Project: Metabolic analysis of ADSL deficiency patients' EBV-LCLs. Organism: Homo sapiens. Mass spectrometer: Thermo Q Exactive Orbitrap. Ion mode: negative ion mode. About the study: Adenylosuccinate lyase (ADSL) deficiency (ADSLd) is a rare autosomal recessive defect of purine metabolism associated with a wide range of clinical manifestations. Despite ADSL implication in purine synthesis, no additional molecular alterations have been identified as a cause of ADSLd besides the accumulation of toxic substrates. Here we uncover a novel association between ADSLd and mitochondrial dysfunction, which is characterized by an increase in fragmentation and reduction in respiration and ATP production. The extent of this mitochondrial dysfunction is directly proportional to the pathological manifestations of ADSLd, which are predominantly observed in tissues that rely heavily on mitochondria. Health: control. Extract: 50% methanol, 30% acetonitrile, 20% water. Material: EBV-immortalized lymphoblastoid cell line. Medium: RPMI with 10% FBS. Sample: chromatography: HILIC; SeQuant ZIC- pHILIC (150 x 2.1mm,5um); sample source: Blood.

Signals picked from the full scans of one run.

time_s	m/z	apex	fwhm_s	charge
778	126.056	6.2e4	140	-
780	144.067	1.0e5	305	-
780	158.009	6.2e4	32	-
781	98.967	2.2e5	40	-
781	207.051	5.8e4	20	-
781	164.083	5.7e4	35	-
781	139.007	5.5e4	29	-
782	611.146	3.6e5	13	1
782	305.069	3.1e5	14	2
782	603.967	2.3e5	16	-
782	209.030	1.1e5	16	-
782	94.993	9.6e4	14	-
782	641.914	6.8e4	14	-
782	152.072	6.4e4	36	-
782	125.061	5.6e4	11	-
784	263.476	5.4e5	21	2
784	289.068	4.8e5	9	1
784	387.046	1.6e5	9	-
784	82.030	1.1e5	35	-
784	427.026	9.1e4	21	-
784	275.872	7.1e4	23	-
784	239.129	7.1e4	6	-
784	478.829	6.5e4	20	-
785	527.956	8.1e5	23	-
785	98.025	4.6e5	19	-
785	625.948	1.6e5	16	-
785	529.956	1.3e5	24	-
785	236.024	1.3e5	10	-
785	543.936	1.2e5	16	-
785	271.058	1.1e5	9	-
785	264.474	8.3e4	13	-
785	647.926	6.9e4	15	-
785	97.029	6.9e4	95	-
786	88.988	3.9e5	20	-
786	252.491	8.8e4	15	-
786	186.965	6.9e4	30	-
786	140.966	6.5e4	10	-
786	118.051	6.2e4	43	-
786	128.072	6.0e4	74	-
787	118.952	4.4e5	10	-
787	527.974	2.2e5	18	-
787	220.900	9.5e4	88	-
787	549.939	5.5e4	24	-
789	744.086	3.0e5	10	1
789	528.959	2.2e5	21	-
789	346.056	9.7e4	44	-
789	219.185	9.2e4	53	-
790	402.011	6.8e5	15	1
790	116.929	3.3e5	23	-
790	588.076	2.1e5	10	-
790	125.900	1.9e5	32	-
790	372.040	1.8e5	11	-
790	134.061	1.5e5	344	-
790	271.464	5.8e4	20	-
791	293.534	8.7e4	8	-
791	153.982	8.4e4	8	-
791	274.057	6.9e4	9	-
792	274.873	4.1e5	28	-
792	282.953	1.3e5	14	-
792	145.087	5.9e4	9	-
792	210.992	5.6e4	15	-
794	174.937	1.6e5	9	-
794	194.928	1.0e5	6	-
794	352.851	7.8e4	29	-
794	272.915	6.3e4	8	-
795	216.919	1.3e5	11	-
795	264.943	1.1e5	5	-
795	94.993	1.0e5	15	-
795	219.164	9.6e4	49	-
795	314.896	6.2e4	13	-
795	108.022	6.1e4	20	-
795	336.878	5.8e4	11	-
795	183.077	5.8e4	13	-
796	118.942	2.2e5	10	-
796	266.901	1.1e5	9	-
796	264.952	7.3e4	6	-
797	166.975	7.7e5	10	-
797	261.073	1.8e5	9	-
797	130.095	7.2e4	9	-
799	244.953	1.0e5	9	-
799	196.976	6.5e4	42	-
799	545.173	5.6e4	11	-
799	139.040	5.5e4	22	-
800	154.966	4.5e5	25	-
800	247.057	3.1e5	9	-
800	234.914	8.9e4	28	-
801	139.023	8.5e4	72	-
801	193.035	8.1e4	15	-
802	264.161	5.4e4	121	-
802	185.046	5.4e4	55	-
804	115.040	4.9e5	15	-
804	73.030	4.3e5	51	-
804	198.992	7.2e4	10	-
804	203.056	6.8e4	42	-
804	187.025	6.4e4	49	-
805	116.929	5.6e5	15	-
805	252.884	1.6e5	65	-
805	94.993	1.2e5	8	-
805	172.025	8.7e4	58	-
805	231.051	6.8e4	11	-
806	102.056	7.6e5	18	-
806	134.047	5.7e5	79	1
806	80.917	2.9e5	19	-
806	88.988	2.9e5	17	-
806	163.025	5.8e4	23	-
806	274.057	5.6e4	9	-
808	191.056	7.6e4	101	-
808	330.862	5.4e4	11	-
809	165.019	6.2e5	144	1
809	158.944	3.8e5	182	-
809	142.917	2.3e5	136	-
809	254.882	1.8e5	51	-
809	140.072	1.2e5	89	-
809	184.061	8.0e4	51	-
809	219.051	7.7e4	13	-
809	254.876	5.6e4	27	-
810	111.009	6.5e5	10	-
810	78.919	2.7e5	34	-
810	96.977	2.5e5	10	-
810	238.911	2.2e5	124	-
810	173.046	1.0e5	104	-
810	402.834	6.7e4	62	-
811	260.893	2.5e5	83	-
811	94.993	1.3e5	6	-
811	189.041	1.3e5	25	-
811	153.092	5.9e4	278	-
811	294.868	5.7e4	29	-
813	147.030	3.9e5	75	-
813	290.968	1.6e5	10	-
813	358.870	1.3e5	62	-
813	118.918	1.0e5	17	-
814	96.960	7.0e5	17	-
814	500.811	5.8e4	23	-
815	380.852	8.8e4	52	-
816	134.047	5.5e5	10	-
816	191.008	7.7e4	20	-
816	198.023	6.1e4	55	-
818	175.025	2.4e5	19	-
818	175.061	2.1e5	57	-
818	134.895	1.7e5	5	-
818	604.071	1.7e5	10	-
818	190.993	1.1e5	11	-
818	85.013	5.5e4	37	-
819	78.959	6.8e5	5	-
819	115.040	4.9e5	22	-
819	85.030	3.3e5	29	-
819	215.056	9.8e4	76	-
819	141.067	8.1e4	80	-
820	98.967	2.7e5	275	-
820	205.035	2.7e5	14	-
820	96.977	2.2e5	15	-
820	248.939	5.8e4	6	-
821	102.056	8.2e5	27	-
821	98.025	5.1e5	8	-
821	105.936	5.1e5	79	-
821	87.009	3.4e5	24	-
821	80.965	3.1e5	299	-
821	131.035	2.1e5	333	-
821	127.897	1.0e5	20	-
821	170.082	7.3e4	266	-
821	188.093	6.7e4	149	-
823	442.018	3.7e5	23	-
823	94.993	1.7e5	19	-
823	118.918	1.2e5	8	-
824	134.895	1.9e5	5	-
824	117.056	1.4e5	329	-
824	191.047	1.1e5	6	-
824	114.934	1.0e5	5	-
824	190.995	8.8e4	5	-
827	251.962	1.8e5	19	-
828	504.929	2.5e5	22	1
828	191.013	1.5e5	23	-
829	73.030	4.2e5	32	-
829	504.945	8.6e4	19	-
830	98.025	4.3e5	20	-
830	201.077	7.2e4	99	-
830	189.077	5.5e4	52	-
832	125.900	1.4e5	13	-
834	196.895	4.1e5	4	-
834	196.903	2.4e5	6	-
834	238.128	1.5e5	298	-
834	293.176	1.0e5	290	-
834	219.164	9.2e4	83	-
834	230.530	8.1e4	9	-
834	350.861	7.0e4	8	-
834	219.143	5.5e4	17	-
835	272.884	7.8e5	8	-
835	115.040	4.3e5	14	1
835	117.929	4.1e5	5	-
835	80.012	3.7e5	50	-
835	192.911	2.8e5	8	-
835	134.895	2.6e5	5	-
835	273.883	2.0e5	6	-
835	114.934	1.6e5	6	-
835	180.842	1.5e5	4	-
835	274.881	7.4e4	9	-
835	422.089	7.1e4	8	-
837	248.024	7.1e4	11	-
837	229.072	7.1e4	56	-
837	170.943	5.5e4	11	-
838	78.919	3.1e5	29	-
838	240.144	6.4e4	180	-
839	102.056	7.4e5	10	-
839	87.009	3.0e5	8	-
839	94.993	2.0e5	23	-
839	235.954	1.9e5	107	-
839	125.900	1.2e5	23	-
841	117.019	3.1e5	294	-
841	366.857	5.9e4	105	-
842	300.885	1.1e5	114	-
842	258.892	1.1e5	178	-
843	85.030	2.8e5	14	-
843	219.187	1.1e5	110	-
843	313.931	8.1e4	49	-
843	197.082	6.2e4	26	-
843	406.850	5.9e4	70	-
844	239.140	3.9e5	293	-
844	80.917	3.4e5	36	-
844	224.916	2.9e5	159	-
844	212.835	5.7e4	37	-
846	140.919	2.2e5	270	-
847	87.009	2.9e5	14	-
848	102.056	7.7e5	37	-
848	579.028	2.8e5	10	1
848	187.098	7.8e4	303	-
850	126.905	1.6e5	299	-
850	187.061	7.0e4	102	-
851	78.959	5.0e5	9	-
852	78.919	3.0e5	9	-
853	96.960	1.7e5	77	-
853	164.035	1.6e5	259	-
855	481.978	1.9e5	38	-
855	156.067	1.1e5	309	-
860	76.970	2.1e5	13	-
860	125.900	1.2e5	26	-
861	199.061	6.5e4	100	-
864	78.959	4.4e5	8	-
864	85.030	3.0e5	56	-
865	131.083	1.1e5	14	-
866	80.917	3.3e5	18	-
868	78.959	6.0e5	13	-
868	192.920	1.4e5	179	-
868	178.844	1.0e5	8	-
868	137.036	8.4e4	248	-
868	136.892	7.7e4	6	-
870	125.900	1.2e5	13	-
873	87.009	3.1e5	33	-
873	96.977	2.3e5	20	-
873	76.970	2.1e5	13	-
873	100.004	6.2e4	226	-
874	144.975	6.3e5	11	-
874	95.980	3.5e5	42	-
875	238.109	7.5e4	253	-
876	98.025	3.9e5	11	-
878	134.047	4.6e5	18	-
879	134.895	2.5e5	5	-
879	96.977	2.3e5	5	-
879	118.927	1.5e5	5	-
880	129.092	5.3e5	10	-
880	78.919	2.8e5	13	-
880	94.993	2.8e5	19	-
882	78.959	3.7e5	13	-
882	96.978	2.4e5	8	-
882	76.970	2.1e5	13	-
884	73.030	4.1e5	36	-
884	338.989	8.7e4	116	-
885	115.040	4.2e5	18	-
887	134.047	4.5e5	11	1
887	125.900	1.1e5	27	-
888	521.984	1.1e5	56	-
891	320.063	7.1e5	10	1
891	76.970	2.2e5	13	-
891	302.052	1.3e5	9	-
892	142.051	2.5e5	14	-
892	120.046	6.1e4	284	-
893	98.025	3.9e5	8	-
893	78.919	2.7e5	12	-
894	80.917	3.2e5	23	-
896	96.977	2.3e5	17	-
897	134.047	4.2e5	174	-
897	78.959	3.2e5	19	-
897	134.895	1.8e5	5	-
898	114.056	3.6e5	19	-
899	87.009	3.2e5	17	-
899	219.186	8.8e4	23	-
902	264.909	1.9e5	215	-
903	102.056	6.6e5	19	-
903	129.092	5.6e5	8	-
903	94.993	3.4e5	6	-
905	98.025	4.1e5	17	-
905	78.919	2.7e5	10	-
906	115.040	4.5e5	29	-
907	144.975	6.9e5	8	-
907	232.925	1.3e5	167	-
907	330.881	9.9e4	119	-
908	76.970	2.1e5	34	-
910	78.919	2.9e5	22	-
911	129.092	5.2e5	17	-
911	95.980	3.3e5	5	-
912	78.959	2.8e5	10	-
912	125.900	1.2e5	29	-
912	96.971	7.8e4	10	-
914	85.030	2.5e5	5	-
914	103.999	2.0e5	111	-
915	80.917	3.1e5	13	-
916	95.980	3.3e5	10	-
916	96.977	2.3e5	24	-
917	102.056	7.0e5	19	-
917	73.030	3.7e5	20	-
919	144.975	6.5e5	10	-
919	85.030	2.6e5	6	-
920	80.917	3.3e5	17	-
920	219.164	8.2e4	8	-
921	98.025	3.6e5	14	-
921	123.947	1.7e5	6	-
922	118.918	6.1e4	14	-
924	129.092	5.0e5	5	-
924	94.993	3.7e5	10	-
924	85.030	2.9e5	13	-
925	87.009	3.0e5	32	-
925	145.098	2.4e5	14	-
926	196.867	7.9e4	182	-
928	219.186	8.2e4	19	-
929	117.929	7.4e5	5	1
929	105.936	6.4e5	22	-
929	134.895	3.9e5	5	-
929	80.012	3.7e5	71	-
929	114.934	3.0e5	5	-
929	99.926	2.6e5	5	-
929	118.927	1.6e5	5	-
929	144.916	8.0e4	5	-
931	125.900	1.2e5	23	-
931	219.165	9.2e4	57	-
933	129.092	5.0e5	8	-
935	80.917	3.0e5	33	-
935	280.874	8.6e4	200	-
938	142.051	2.7e5	92	-
940	98.025	3.9e5	15	-
940	174.955	1.0e5	187	-
942	125.900	1.2e5	15	-
945	102.056	6.7e5	15	-
945	105.936	5.5e5	29	-
945	96.977	2.5e5	106	-
945	173.957	1.5e5	212	-
947	98.025	3.6e5	34	-
948	94.993	4.4e5	8	-
948	131.083	3.5e5	13	-
948	95.980	3.3e5	53	-
948	87.009	3.0e5	19	-
948	125.900	1.3e5	18	-
948	122.994	5.8e4	44	-
948	301.051	5.6e4	15	-
949	195.086	2.7e5	13	-
949	235.079	6.9e4	13	-
950	174.102	5.4e4	15	-
953	154.947	2.2e5	179	-
953	76.970	2.2e5	25	-
953	238.892	1.3e5	14	-
953	193.072	9.2e4	250	-
953	219.186	8.9e4	33	-
953	227.093	6.4e4	177	-
954	129.092	5.3e5	38	-
958	107.934	2.9e5	318	-
958	78.959	2.1e5	24	-
959	73.030	3.7e5	39	-
961	219.186	9.1e4	47	-
961	219.167	7.8e4	6	-
961	239.129	6.9e4	278	-
961	221.150	6.8e4	100	-
962	102.056	6.3e5	17	-
962	115.040	4.3e5	37	1
963	144.975	6.8e5	5	-
966	194.869	9.4e4	134	-
967	85.030	2.6e5	6	-
968	115.040	4.2e5	9	-
971	102.056	5.9e5	13	-
971	134.961	2.1e5	247	-
972	85.030	2.4e5	5	-
976	144.975	7.1e5	6	-
976	125.900	1.4e5	29	-
977	318.858	2.5e5	14	-
980	129.092	5.4e5	10	-
980	78.959	1.9e5	28	-
980	176.817	8.3e4	17	-
980	224.763	7.5e4	17	-
980	180.813	5.5e4	17	-
981	143.916	8.1e5	5	-
981	102.056	6.2e5	9	-
981	123.946	5.0e5	5	-
981	87.009	2.8e5	24	-
981	144.916	9.2e4	5	-
981	187.905	7.8e4	6	-
981	96.985	7.5e4	280	-
981	158.925	5.7e4	13	-
982	115.040	4.0e5	30	-
982	73.030	3.7e5	14	-
982	78.919	3.0e5	65	-
982	142.917	2.0e5	84	-
990	85.030	3.0e5	39	-
991	102.056	6.1e5	18	-
